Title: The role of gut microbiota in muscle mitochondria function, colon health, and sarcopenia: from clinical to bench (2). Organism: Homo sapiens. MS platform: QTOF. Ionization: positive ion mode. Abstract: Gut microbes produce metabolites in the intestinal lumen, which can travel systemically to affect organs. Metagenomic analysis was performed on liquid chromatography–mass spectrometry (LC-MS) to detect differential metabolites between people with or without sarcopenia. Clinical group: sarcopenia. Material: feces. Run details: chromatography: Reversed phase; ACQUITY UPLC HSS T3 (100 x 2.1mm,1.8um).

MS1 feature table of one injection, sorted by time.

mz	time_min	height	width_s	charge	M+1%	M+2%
201.069	2.81	1.0e3	3	-	-	-
136.062	2.81	9.0e2	3	-	-	-
318.202	2.81	7.7e2	5	-	-	-
211.095	2.81	7.2e2	55	-	-	-
196.060	2.81	7.1e2	3	-	-	-
332.217	2.81	7.0e2	5	-	-	-
171.101	2.81	3.3e2	8	-	-	-
327.193	2.81	3.1e2	3	-	-	-
246.113	2.81	3.0e2	3	-	-	-
311.158	2.82	8.1e2	3	-	-	-
241.106	2.82	3.3e2	4	-	-	-
315.135	2.82	3.0e2	7	-	-	-
409.109	2.82	3.0e2	2	-	-	-
256.190	2.83	8.1e2	5	-	-	-
277.157	2.83	5.2e2	4	-	-	-
155.107	2.83	2.7e2	3	-	-	-
229.097	2.84	1.3e3	5	-	-	-
146.060	2.84	4.7e2	3	-	-	-
290.102	2.84	4.4e2	5	-	-	-
181.085	2.84	2.9e2	5	-	-	-
130.159	2.84	1.1e3	4	-	-	-
169.085	2.84	6.1e2	27	-	-	-
408.201	2.84	4.5e2	3	-	-	-
247.108	2.84	4.3e2	5	-	-	-
295.116	2.84	3.9e2	18	-	-	-
363.162	2.85	6.6e2	3	-	-	-
324.190	2.85	5.6e2	7	-	-	-
358.206	2.85	5.3e2	3	-	-	-
239.137	2.85	4.0e2	3	-	-	-
241.154	2.85	4.0e2	2	-	-	-
298.176	2.85	2.9e2	3	-	-	-
302.207	2.86	8.5e2	3	-	-	-
288.192	2.86	7.8e2	3	-	-	-
183.111	2.86	3.8e2	4	-	-	-
360.212	2.87	1.2e3	4	-	-	-
95.049	2.87	6.6e2	60	-	-	-
310.176	2.87	3.7e2	4	-	-	-
382.196	2.87	3.3e2	5	-	-	-
367.153	2.88	2.8e2	2	-	-	-
232.097	2.89	1.3e3	3	-	-	-
482.307	2.89	1.2e3	3	-	-	-
308.195	2.89	6.4e2	3	-	-	-
240.122	2.89	3.3e2	2	-	-	-
272.936	2.89	3.5e2	5	-	-	-
334.176	2.89	3.2e2	2	-	-	-
293.148	2.89	2.5e2	2	-	-	-
296.136	2.90	7.8e2	2	-	-	-
297.180	2.90	7.5e2	5	-	-	-
291.170	2.90	6.6e2	8	-	-	-
91.015	2.90	3.2e2	17	-	-	-
209.079	2.91	5.8e2	58	-	-	-
300.146	2.91	5.3e2	3	-	-	-
184.112	2.91	5.2e2	4	-	-	-
303.134	2.92	1.2e3	4	-	-	-
325.175	2.92	8.9e2	4	-	-	-
153.091	2.92	8.5e2	59	-	-	-
185.116	2.92	3.8e2	11	-	-	-
269.140	2.92	3.5e2	3	-	-	-
144.081	2.93	8.2e2	4	-	-	-
267.121	2.93	6.6e2	10	-	-	-
201.069	2.93	4.4e2	2	-	-	-
191.154	2.93	3.5e2	6	-	-	-
331.165	2.94	1.0e3	4	-	-	-
171.093	2.94	7.7e2	3	-	-	-
208.107	2.94	5.7e2	15	-	-	-
337.186	2.94	5.2e2	3	-	-	-
217.098	2.94	5.2e2	3	-	-	-
403.270	2.94	4.9e2	2	-	-	-
84.045	2.94	4.2e2	2	-	-	-
315.166	2.94	3.4e2	4	-	-	-
251.128	2.94	3.2e2	5	-	-	-
69.994	2.94	3.1e2	14	-	-	-
111.044	2.94	3.3e2	14	-	-	-
181.085	2.94	2.5e2	3	-	-	-
541.337	2.95	1.3e3	4	1	41	-
162.055	2.95	1.0e3	3	-	-	-
255.121	2.95	4.7e2	43	-	-	-
208.060	2.95	4.4e2	3	-	-	-
243.121	2.95	4.3e2	3	-	-	-
286.144	2.96	5.6e2	7	-	-	-
169.082	2.96	5.5e2	4	-	-	-
285.123	2.96	4.0e2	4	-	-	-
139.075	2.96	2.8e2	10	-	-	-
269.137	2.97	5.3e2	15	-	-	-
136.922	2.97	3.2e2	5	-	-	-
239.134	2.97	3.1e2	6	-	-	-
271.114	2.97	3.1e2	9	-	-	-
79.055	2.98	3.5e2	11	-	-	-
53.019	2.98	3.4e2	13	-	-	-
313.161	2.98	2.4e2	4	-	-	-
306.169	2.99	5.3e2	4	-	-	-
172.988	2.99	3.3e2	11	-	-	-
225.073	2.99	2.9e2	2	-	-	-
376.222	2.99	4.1e2	8	-	-	-
336.191	2.99	3.3e2	5	-	-	-
325.186	3.00	9.7e2	3	-	-	-
269.148	3.01	1.3e3	2	-	-	-
279.170	3.01	9.4e2	3	-	-	-
293.186	3.01	4.0e2	3	-	-	-
295.165	3.01	3.2e2	4	-	-	-
309.180	3.02	1.3e3	4	1	21	-
409.110	3.02	1.3e3	3	-	-	-
197.117	3.02	5.2e2	20	-	-	-
216.159	3.02	3.8e2	2	-	-	-
177.948	3.02	3.0e2	4	-	-	-
342.238	3.03	5.5e2	9	-	-	-
193.084	3.03	4.9e2	54	-	-	-
281.149	3.03	4.5e2	12	-	-	-
281.099	3.03	3.8e2	11	-	-	-
475.230	3.03	3.0e2	3	-	-	-
223.044	3.04	1.3e3	3	-	-	-
113.096	3.04	8.1e2	3	-	-	-
207.078	3.04	7.2e2	2	-	-	-
283.065	3.04	5.2e2	3	-	-	-
183.101	3.04	4.9e2	33	-	-	-
169.085	3.04	4.8e2	13	-	-	-
264.070	3.04	4.6e2	2	-	-	-
113.986	3.04	4.6e2	3	-	-	-
349.176	3.04	4.4e2	4	-	-	-
163.076	3.04	3.9e2	3	-	-	-
328.222	3.04	3.4e2	5	-	-	-
98.962	3.04	2.8e2	3	-	-	-
309.132	3.04	5.2e2	19	-	-	-
109.064	3.04	5.0e2	25	-	-	-
95.085	3.04	4.7e2	36	-	-	-
319.165	3.04	2.9e2	3	-	-	-
346.197	3.05	4.0e2	2	-	-	-
402.233	3.05	3.8e2	2	-	-	-
407.190	3.06	3.6e2	2	-	-	-
339.166	3.07	5.5e2	3	-	-	-
273.217	3.07	5.3e2	2	-	-	-
371.227	3.08	1.3e3	3	-	-	-
214.086	3.08	8.9e2	3	-	-	-
194.154	3.08	6.7e2	4	-	-	-
446.228	3.08	3.5e2	4	-	-	-
258.148	3.08	3.3e2	2	-	-	-
275.139	3.08	1.0e3	3	-	-	-
127.006	3.08	7.6e2	3	-	-	-
317.113	3.08	2.7e2	10	-	-	-
333.181	3.09	4.2e2	4	-	-	-
279.170	3.10	1.3e3	4	-	-	-
267.121	3.10	9.2e2	19	-	-	-
403.270	3.10	3.5e2	2	-	-	-
169.123	3.10	3.4e2	5	-	-	-
97.065	3.10	2.9e2	5	-	-	-
120.080	3.11	4.9e2	4	-	-	-
137.097	3.11	3.9e2	17	-	-	-
181.085	3.11	3.2e2	2	-	-	-
93.070	3.11	2.9e2	3	-	-	-
553.151	3.12	8.6e2	14	-	-	-
91.055	3.12	3.5e2	8	-	-	-
107.049	3.12	3.1e2	12	-	-	-
171.101	3.13	3.7e2	18	-	-	-
123.081	3.13	3.4e2	6	-	-	-
130.064	3.13	3.0e2	5	-	-	-
111.044	3.13	2.9e2	6	-	-	-
207.101	3.13	1.0e3	18	-	-	-
330.238	3.13	9.5e2	6	-	-	-
238.107	3.13	6.6e2	3	-	-	-
113.060	3.13	5.0e2	50	-	-	-
229.069	3.13	4.4e2	2	-	-	-
87.044	3.13	4.4e2	14	-	-	-
261.122	3.13	2.8e2	3	-	-	-
235.110	3.14	1.2e3	3	-	-	-
100.076	3.14	9.4e2	4	-	-	-
365.174	3.14	7.4e2	2	-	-	-
313.155	3.16	9.6e2	4	-	-	-
223.095	3.16	7.7e2	19	-	-	-
356.185	3.16	7.3e2	3	-	-	-
227.127	3.16	6.5e2	23	-	-	-
307.166	3.16	6.1e2	12	-	-	-
420.270	3.16	5.4e2	2	-	-	-
283.145	3.16	4.3e2	3	-	-	-
215.175	3.16	4.1e2	2	-	-	-
177.948	3.16	3.9e2	7	-	-	-
241.105	3.16	3.1e2	4	-	-	-
136.922	3.16	2.9e2	4	-	-	-
377.145	3.17	1.1e3	3	-	-	-
839.531	3.17	5.4e2	3	-	-	-
251.126	3.18	4.7e2	17	-	-	-
472.275	3.18	6.1e2	3	-	-	-
165.090	3.18	6.1e2	22	-	-	-
373.244	3.18	5.3e2	10	-	-	-
302.150	3.18	4.5e2	7	-	-	-
85.065	3.18	3.0e2	11	-	-	-
271.114	3.18	2.9e2	5	-	-	-
167.106	3.19	1.1e3	18	-	-	-
266.175	3.19	7.6e2	4	-	-	-
81.070	3.19	6.5e2	6	-	-	-
477.230	3.19	6.3e2	3	-	-	-
201.196	3.19	5.0e2	2	-	-	-
215.126	3.20	5.8e2	8	-	-	-
342.169	3.20	5.0e2	6	-	-	-
275.140	3.20	3.6e2	3	-	-	-
225.111	3.21	1.1e3	23	-	-	-
144.081	3.21	4.4e2	6	-	-	-
327.140	3.21	2.7e2	6	-	-	-
149.096	3.21	2.7e2	6	-	-	-
340.259	3.22	1.1e3	3	-	-	-
265.105	3.22	1.1e3	18	-	-	-
